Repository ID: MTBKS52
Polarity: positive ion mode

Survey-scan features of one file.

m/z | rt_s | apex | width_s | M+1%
757.215 | 208 | 5.1e0 | 4 | -
241.887 | 209 | 6.1e0 | 3 | -
100.508 | 209 | 5.1e0 | 4 | -
142.964 | 211 | 1.2e1 | 3 | -
112.959 | 211 | 5.1e0 | 4 | -
581.171 | 211 | 6.7e0 | 3 | -
156.967 | 211 | 4.1e0 | 5 | -
417.237 | 212 | 5.1e0 | 4 | -
139.974 | 212 | 1.2e1 | 3 | -
130.970 | 213 | 3.0e1 | 10 | -
159.971 | 213 | 6.1e0 | 5 | -
334.038 | 213 | 3.5e1 | 4 | -
143.965 | 213 | 9.1e0 | 5 | -
102.094 | 214 | 3.2e1 | 22 | -
185.988 | 214 | 1.9e1 | 5 | -
279.144 | 214 | 2.6e1 | 4 | -
186.965 | 214 | 2.2e1 | 3 | -
172.005 | 215 | 7.1e0 | 6 | -
241.902 | 215 | 6.1e0 | 4 | -
1163.310 | 216 | 2.4e1 | 2 | -
603.137 | 216 | 4.0e1 | 3 | -
635.094 | 216 | 2.6e1 | 4 | -
694.101 | 216 | 2.4e1 | 3 | -
609.103 | 216 | 1.3e1 | 4 | -
1273.224 | 216 | 1.0e1 | 2 | -
111.971 | 217 | 5.1e0 | 4 | -
436.182 | 218 | 3.5e1 | 4 | -
457.129 | 219 | 1.3e1 | 4 | -
110.018 | 219 | 7.1e0 | 9 | -
449.118 | 220 | 4.0e1 | 3 | -
114.974 | 220 | 6.1e0 | 5 | -
718.333 | 220 | 4.1e0 | 4 | -
112.974 | 221 | 6.1e0 | 3 | -
155.006 | 221 | 3.6e1 | 22 | -
142.960 | 222 | 8.1e0 | 4 | -
401.169 | 222 | 3.9e1 | 2 | -
130.973 | 222 | 3.7e1 | 12 | -
102.096 | 222 | 2.2e1 | 4 | -
743.210 | 223 | 4.3e1 | 3 | -
111.022 | 223 | 3.1e1 | 33 | -
115.973 | 223 | 1.4e1 | 5 | -
110.024 | 223 | 9.1e0 | 8 | -
100.510 | 223 | 8.1e0 | 3 | -
201.015 | 223 | 2.0e1 | 6 | -
128.033 | 223 | 5.1e0 | 5 | -
112.021 | 224 | 1.4e1 | 4 | -
145.935 | 224 | 6.5e0 | 10 | -
186.964 | 224 | 1.9e1 | 5 | -
128.955 | 225 | 3.8e1 | 13 | -
112.957 | 225 | 1.1e1 | 6 | -
596.172 | 226 | 3.1e1 | 3 | -
117.963 | 226 | 6.1e0 | 4 | -
609.111 | 227 | 4.2e1 | 5 | -
1795.325 | 227 | 3.5e1 | 4 | -
318.044 | 227 | 2.0e1 | 3 | -
632.068 | 227 | 9.1e0 | 2 | -
1193.279 | 228 | 2.0e1 | 3 | -
600.626 | 228 | 1.1e1 | 3 | -
582.366 | 228 | 3.4e1 | 4 | -
924.127 | 228 | 1.9e1 | 5 | 126
1247.195 | 228 | 1.2e1 | 3 | -
600.116 | 229 | 2.1e1 | 3 | -
318.036 | 229 | 1.8e1 | 7 | -
339.555 | 229 | 1.5e1 | 4 | -
111.987 | 229 | 1.0e1 | 4 | -
727.206 | 230 | 2.8e1 | 4 | -
634.576 | 230 | 1.6e1 | 4 | -
925.144 | 230 | 1.2e1 | 6 | -
177.062 | 230 | 9.1e0 | 6 | -
155.001 | 231 | 2.5e1 | 3 | -
1199.274 | 231 | 1.1e1 | 5 | -
112.018 | 231 | 1.4e1 | 13 | -
112.961 | 231 | 7.1e0 | 5 | -
422.167 | 232 | 3.3e1 | 4 | -
142.962 | 232 | 6.2e0 | 3 | -
159.970 | 232 | 5.1e0 | 4 | -
182.987 | 232 | 1.4e1 | 7 | -
600.615 | 232 | 1.3e1 | 3 | -
591.615 | 232 | 8.1e0 | 3 | -
100.508 | 233 | 8.1e0 | 8 | -
1175.310 | 234 | 8.1e0 | 3 | -
665.592 | 234 | 5.1e0 | 5 | -
669.086 | 235 | 2.7e1 | 4 | -
442.133 | 235 | 2.3e1 | 3 | -
757.211 | 235 | 1.4e1 | 5 | -
633.144 | 235 | 4.2e1 | 3 | -
754.090 | 235 | 1.8e1 | 3 | -
182.984 | 235 | 1.8e1 | 2 | -
668.095 | 235 | 1.2e1 | 3 | -
616.595 | 235 | 1.0e1 | 3 | -
115.968 | 237 | 1.6e1 | 2 | -
110.020 | 237 | 1.1e1 | 9 | -
130.971 | 238 | 3.1e1 | 14 | -
325.139 | 238 | 1.1e1 | 5 | -
100.514 | 238 | 6.1e0 | 6 | -
337.064 | 240 | 4.2e1 | 5 | -
128.956 | 240 | 4.1e1 | 6 | -
111.023 | 241 | 3.4e1 | 13 | -
155.005 | 242 | 3.1e1 | 8 | -
207.138 | 242 | 9.2e0 | 3 | -
158.014 | 242 | 8.5e0 | 5 | -
618.570 | 243 | 2.1e1 | 3 | -
112.017 | 243 | 9.2e0 | 4 | -
667.092 | 243 | 3.0e1 | 3 | -
604.117 | 243 | 4.3e0 | 5 | -
565.725 | 244 | 3.7e1 | 3 | -
619.088 | 244 | 3.4e1 | 5 | -
666.079 | 244 | 2.3e1 | 3 | -
1522.355 | 244 | 1.9e1 | 3 | -
1294.213 | 245 | 3.5e1 | 2 | -
488.307 | 245 | 8.1e0 | 2 | -
142.963 | 246 | 9.1e0 | 5 | -
640.272 | 246 | 6.1e0 | 5 | -
592.261 | 247 | 1.1e1 | 7 | -
158.008 | 247 | 7.5e0 | 3 | -
128.956 | 248 | 3.1e1 | 15 | -
591.621 | 249 | 1.5e1 | 3 | -
111.987 | 249 | 1.1e1 | 3 | -
112.021 | 249 | 9.1e0 | 7 | -
570.324 | 249 | 9.1e0 | 4 | -
184.982 | 249 | 6.1e0 | 5 | -
1183.231 | 250 | 4.4e1 | 3 | -
664.079 | 250 | 3.6e1 | 3 | -
592.622 | 250 | 2.2e1 | 3 | -
659.084 | 250 | 2.1e1 | 3 | -
691.644 | 250 | 1.1e1 | 2 | -
551.145 | 250 | 2.4e1 | 3 | -
549.148 | 250 | 1.2e1 | 3 | -
155.006 | 251 | 3.6e1 | 6 | -
970.225 | 251 | 8.1e0 | 4 | -
181.052 | 252 | 4.3e1 | 2 | -
110.024 | 252 | 1.3e1 | 3 | -
145.961 | 252 | 5.7e0 | 5 | -
100.514 | 253 | 7.8e0 | 6 | -
201.016 | 254 | 2.0e1 | 4 | -
757.232 | 254 | 1.8e1 | 5 | -
111.519 | 254 | 5.1e0 | 9 | -
610.267 | 254 | 2.8e1 | 3 | -
186.962 | 255 | 2.4e1 | 3 | -
110.020 | 255 | 1.0e1 | 7 | -
341.144 | 256 | 1.5e1 | 4 | -
115.968 | 256 | 8.1e0 | 3 | -
582.158 | 256 | 7.1e0 | 6 | -
449.118 | 257 | 3.3e1 | 5 | -
325.051 | 257 | 2.1e1 | 5 | -
112.026 | 257 | 8.5e0 | 4 | -
360.201 | 257 | 6.1e0 | 4 | -
155.003 | 259 | 4.3e1 | 5 | -
611.172 | 259 | 3.6e1 | 6 | -
279.179 | 260 | 2.5e1 | 3 | -
102.095 | 260 | 2.4e1 | 19 | -
111.987 | 260 | 1.2e1 | 5 | -
171.160 | 260 | 5.1e0 | 4 | -
112.020 | 261 | 1.5e1 | 3 | -
111.022 | 262 | 3.5e1 | 19 | -
128.961 | 262 | 3.1e1 | 4 | -
117.938 | 262 | 6.1e0 | 4 | -
536.241 | 263 | 3.1e1 | 4 | -
811.122 | 263 | 3.5e1 | 3 | -
105.037 | 263 | 3.1e1 | 3 | -
755.173 | 263 | 1.4e1 | 3 | -
520.326 | 263 | 1.1e1 | 4 | -
114.978 | 263 | 9.6e0 | 3 | -
147.042 | 263 | 9.1e0 | 4 | -
464.132 | 264 | 2.1e1 | 4 | -
422.069 | 264 | 1.0e1 | 4 | -
647.170 | 265 | 3.7e1 | 4 | -
102.098 | 265 | 2.2e1 | 9 | -
809.188 | 265 | 1.6e1 | 3 | -
1302.260 | 265 | 4.4e1 | 3 | -
1303.290 | 265 | 3.8e1 | 3 | -
682.085 | 265 | 1.2e1 | 4 | -
139.972 | 265 | 8.5e0 | 8 | -
140.999 | 265 | 6.1e0 | 4 | -
785.196 | 266 | 3.1e1 | 3 | -
420.564 | 266 | 8.1e0 | 4 | -
111.519 | 266 | 4.8e0 | 4 | -
665.074 | 266 | 1.6e1 | 7 | -
142.964 | 266 | 8.3e0 | 8 | -
537.150 | 267 | 2.5e1 | 2 | -
182.984 | 267 | 2.4e1 | 8 | -
115.966 | 267 | 9.5e0 | 4 | -
538.196 | 267 | 7.1e0 | 5 | -
565.160 | 268 | 3.5e1 | 6 | -
102.095 | 268 | 2.0e1 | 8 | -
100.509 | 268 | 9.1e0 | 5 | -
128.956 | 268 | 3.5e1 | 8 | -
111.023 | 269 | 3.7e1 | 8 | -
185.990 | 269 | 2.5e1 | 4 | -
127.042 | 269 | 6.1e0 | 5 | -
475.236 | 269 | 9.1e0 | 2 | -
346.246 | 269 | 6.8e0 | 3 | -
115.971 | 270 | 8.8e0 | 3 | -
374.236 | 270 | 2.2e1 | 3 | -
156.004 | 270 | 9.1e0 | 4 | -
117.965 | 271 | 5.1e0 | 4 | -
100.513 | 271 | 1.3e1 | 3 | -
112.966 | 271 | 9.1e0 | 6 | -
111.984 | 272 | 1.5e1 | 11 | -
279.176 | 272 | 4.5e1 | 2 | -
579.186 | 272 | 2.5e1 | 5 | -
155.977 | 272 | 8.1e0 | 4 | -
130.971 | 273 | 3.8e1 | 27 | -
594.151 | 274 | 1.7e1 | 3 | -
139.971 | 274 | 1.3e1 | 4 | -
757.212 | 275 | 3.7e1 | 3 | -
102.093 | 275 | 2.2e1 | 8 | -
182.988 | 276 | 2.0e1 | 5 | -
114.976 | 276 | 9.9e0 | 11 | -
142.966 | 277 | 1.5e1 | 3 | -
159.975 | 277 | 9.5e0 | 5 | -
115.969 | 277 | 1.8e1 | 4 | -
171.994 | 277 | 8.3e0 | 4 | -
462.257 | 277 | 8.3e0 | 4 | -
163.135 | 278 | 2.8e1 | 3 | -
201.016 | 278 | 2.2e1 | 3 | -
185.987 | 278 | 2.3e1 | 4 | -
543.191 | 279 | 2.9e1 | 3 | -
137.066 | 279 | 2.4e1 | 3 | -
114.970 | 279 | 7.1e0 | 4 | -
112.020 | 280 | 2.1e1 | 6 | -
102.029 | 280 | 7.1e0 | 5 | -
609.186 | 280 | 2.4e1 | 4 | -
158.005 | 280 | 8.5e0 | 7 | -
577.152 | 281 | 3.3e1 | 6 | -
165.059 | 281 | 2.9e1 | 3 | -
625.169 | 281 | 2.1e1 | 3 | -
110.023 | 281 | 1.5e1 | 21 | -
313.147 | 281 | 1.8e1 | 3 | -
100.509 | 281 | 1.1e1 | 4 | -
565.156 | 281 | 9.1e0 | 6 | -
153.008 | 281 | 4.1e0 | 3 | -
185.991 | 282 | 1.4e1 | 3 | -
171.997 | 283 | 8.1e0 | 4 | -
155.004 | 284 | 3.5e1 | 6 | -
186.962 | 284 | 2.2e1 | 2 | -
111.987 | 284 | 1.6e1 | 9 | -
159.972 | 284 | 8.1e0 | 4 | -
117.962 | 285 | 9.1e0 | 3 | -
185.984 | 285 | 1.8e1 | 3 | -
479.124 | 286 | 3.6e1 | 3 | -
139.961 | 286 | 7.6e0 | 5 | -
143.966 | 287 | 1.3e1 | 7 | -
577.158 | 287 | 3.8e1 | 5 | -
102.098 | 287 | 2.2e1 | 5 | -
158.017 | 288 | 1.0e1 | 4 | -
172.001 | 288 | 7.3e0 | 4 | -
142.971 | 288 | 7.1e0 | 5 | -
201.013 | 288 | 2.6e1 | 4 | -
143.959 | 289 | 9.1e0 | 7 | -
207.072 | 289 | 3.4e1 | 3 | -
110.023 | 289 | 1.5e1 | 10 | -
183.997 | 289 | 6.9e0 | 5 | -
111.527 | 289 | 6.0e0 | 4 | -
165.063 | 290 | 2.1e1 | 5 | -
758.373 | 290 | 1.5e1 | 4 | -
856.159 | 290 | 3.1e1 | 5 | -
155.010 | 290 | 2.3e1 | 4 | -
182.989 | 290 | 2.1e1 | 5 | -
680.120 | 290 | 1.8e1 | 2 | -
807.121 | 290 | 1.3e1 | 4 | -
839.149 | 291 | 1.9e1 | 3 | -
817.215 | 291 | 1.0e1 | 4 | -
815.203 | 291 | 3.0e1 | 5 | -
1624.381 | 291 | 2.9e1 | 4 | -
156.968 | 291 | 6.1e0 | 4 | -
812.676 | 292 | 2.3e1 | 3 | -
211.139 | 292 | 1.2e1 | 4 | -
1566.346 | 292 | 6.1e0 | 4 | -
413.072 | 293 | 3.5e1 | 3 | -
797.677 | 293 | 3.0e1 | 3 | -
827.132 | 293 | 2.9e1 | 4 | -
649.087 | 293 | 2.3e1 | 3 | -
648.087 | 293 | 2.8e1 | 3 | -
579.069 | 294 | 1.2e1 | 4 | -
607.166 | 294 | 1.1e1 | 3 | -
169.977 | 294 | 1.0e1 | 7 | -
207.071 | 296 | 3.9e1 | 4 | -
155.003 | 296 | 3.7e1 | 6 | -
516.173 | 296 | 2.6e1 | 3 | -
115.966 | 297 | 1.7e1 | 3 | -
567.169 | 298 | 3.1e1 | 4 | -
182.995 | 298 | 2.0e1 | 5 | -
130.972 | 299 | 4.1e1 | 33 | -
258.899 | 299 | 6.5e0 | 5 | -
142.963 | 300 | 8.1e0 | 5 | -
594.283 | 300 | 3.5e1 | 4 | -
596.159 | 301 | 1.0e1 | 4 | -
111.526 | 301 | 6.1e0 | 4 | -
594.272 | 302 | 4.4e1 | 7 | -
102.098 | 302 | 2.9e1 | 9 | -
112.017 | 302 | 1.8e1 | 6 | -
701.176 | 302 | 1.7e1 | 4 | -
112.518 | 302 | 4.1e0 | 5 | -
539.187 | 303 | 7.1e0 | 3 | -
626.275 | 303 | 7.1e0 | 4 | -
570.292 | 303 | 5.4e0 | 4 | -
112.022 | 304 | 1.9e1 | 3 | -
169.985 | 304 | 1.0e1 | 5 | -
100.513 | 304 | 1.4e1 | 9 | -
509.143 | 305 | 3.6e1 | 5 | -
111.984 | 305 | 2.3e1 | 5 | -
110.023 | 305 | 1.6e1 | 7 | -
143.965 | 305 | 1.1e1 | 7 | -
111.020 | 305 | 4.4e1 | 10 | -
442.236 | 306 | 1.3e1 | 4 | -
149.956 | 306 | 6.1e0 | 5 | -
317.040 | 307 | 3.8e1 | 5 | -
787.217 | 307 | 2.5e1 | 4 | 44
130.009 | 307 | 5.1e0 | 8 | -
569.188 | 308 | 3.2e1 | 4 | -
594.271 | 309 | 4.3e1 | 3 | -
102.096 | 309 | 2.8e1 | 15 | -
169.981 | 309 | 1.5e1 | 10 | -
147.969 | 309 | 5.1e0 | 4 | -
112.020 | 310 | 1.8e1 | 5 | -
111.522 | 310 | 6.1e0 | 5 | -
655.199 | 312 | 1.3e1 | 5 | -
100.507 | 312 | 8.1e0 | 6 | -
182.988 | 312 | 2.5e1 | 5 | -
111.989 | 313 | 1.5e1 | 10 | -
155.004 | 313 | 3.7e1 | 18 | -
550.251 | 313 | 1.8e1 | 6 | -
113.018 | 314 | 5.1e0 | 5 | -
105.036 | 314 | 1.6e1 | 3 | -
263.980 | 315 | 2.1e1 | 3 | -
401.176 | 315 | 1.8e1 | 5 | -
875.226 | 315 | 1.1e1 | 5 | -
143.960 | 317 | 1.2e1 | 5 | -
149.026 | 317 | 8.4e0 | 4 | -
111.981 | 317 | 9.3e0 | 6 | -
610.079 | 317 | 8.1e0 | 3 | -
634.087 | 318 | 1.3e1 | 4 | -
111.973 | 318 | 6.1e0 | 4 | -
522.246 | 318 | 4.2e1 | 3 | -
829.187 | 318 | 2.4e1 | 4 | -
758.220 | 318 | 1.3e1 | 4 | -
1040.172 | 319 | 2.5e1 | 4 | -
191.148 | 321 | 2.0e1 | 3 | -
520.231 | 322 | 3.3e1 | 5 | -
102.095 | 324 | 3.4e1 | 28 | -
111.982 | 324 | 1.8e1 | 3 | -
142.971 | 324 | 1.4e1 | 4 | -
137.994 | 324 | 6.9e0 | 3 | -
520.241 | 324 | 3.9e1 | 7 | -
201.014 | 325 | 3.3e1 | 16 | -
112.018 | 325 | 2.3e1 | 14 | -
521.231 | 325 | 1.2e1 | 8 | -
114.970 | 325 | 9.1e0 | 3 | -
154.998 | 325 | 2.6e1 | 4 | -
169.981 | 325 | 1.2e1 | 7 | -
143.965 | 326 | 1.0e1 | 5 | -
149.030 | 326 | 8.1e0 | 3 | -
110.023 | 327 | 2.1e1 | 6 | -
145.964 | 327 | 9.1e0 | 4 | -
128.958 | 327 | 4.2e1 | 4 | -
659.206 | 327 | 3.1e1 | 4 | -
110.019 | 327 | 1.9e1 | 5 | -
102.017 | 327 | 8.1e0 | 5 | -
130.012 | 327 | 7.4e0 | 2 | -
185.996 | 328 | 1.8e1 | 5 | -
145.937 | 328 | 7.3e0 | 12 | -
685.195 | 329 | 9.1e0 | 5 | -
744.221 | 330 | 4.2e1 | 5 | -
201.008 | 330 | 2.4e1 | 6 | -
115.970 | 330 | 1.7e1 | 6 | -
185.988 | 330 | 1.7e1 | 8 | -
149.957 | 330 | 7.1e0 | 3 | -
833.259 | 330 | 2.2e1 | 3 | -
331.091 | 331 | 2.6e1 | 5 | -
111.987 | 332 | 2.0e1 | 8 | -
186.960 | 332 | 2.9e1 | 4 | -
111.519 | 332 | 7.5e0 | 9 | -
509.140 | 332 | 5.1e0 | 3 | -
802.241 | 333 | 1.6e1 | 3 | -
182.989 | 334 | 2.5e1 | 7 | -
595.283 | 334 | 1.1e1 | 3 | -
115.966 | 335 | 1.4e1 | 7 | -
184.990 | 335 | 1.0e1 | 5 | -
114.976 | 336 | 1.2e1 | 8 | -
145.935 | 336 | 1.0e1 | 7 | -
143.960 | 336 | 9.6e0 | 4 | -
183.983 | 336 | 6.1e0 | 5 | -
313.932 | 336 | 6.1e0 | 3 | -
100.513 | 338 | 1.3e1 | 8 | -
158.006 | 338 | 1.0e1 | 8 | -
112.962 | 340 | 1.2e1 | 6 | -
201.015 | 340 | 3.0e1 | 22 | -
567.181 | 341 | 3.6e1 | 4 | -
171.995 | 341 | 9.1e0 | 5 | -
100.512 | 342 | 1.4e1 | 12 | -
107.075 | 342 | 5.1e0 | 4 | -
493.145 | 343 | 2.2e1 | 4 | -
771.226 | 344 | 4.3e1 | 5 | -
494.156 | 345 | 5.1e0 | 4 | -
213.159 | 346 | 4.1e1 | 4 | -
114.977 | 346 | 7.1e0 | 7 | -
111.986 | 347 | 1.6e1 | 7 | -
114.974 | 347 | 1.0e1 | 4 | -
117.962 | 347 | 8.1e0 | 3 | -
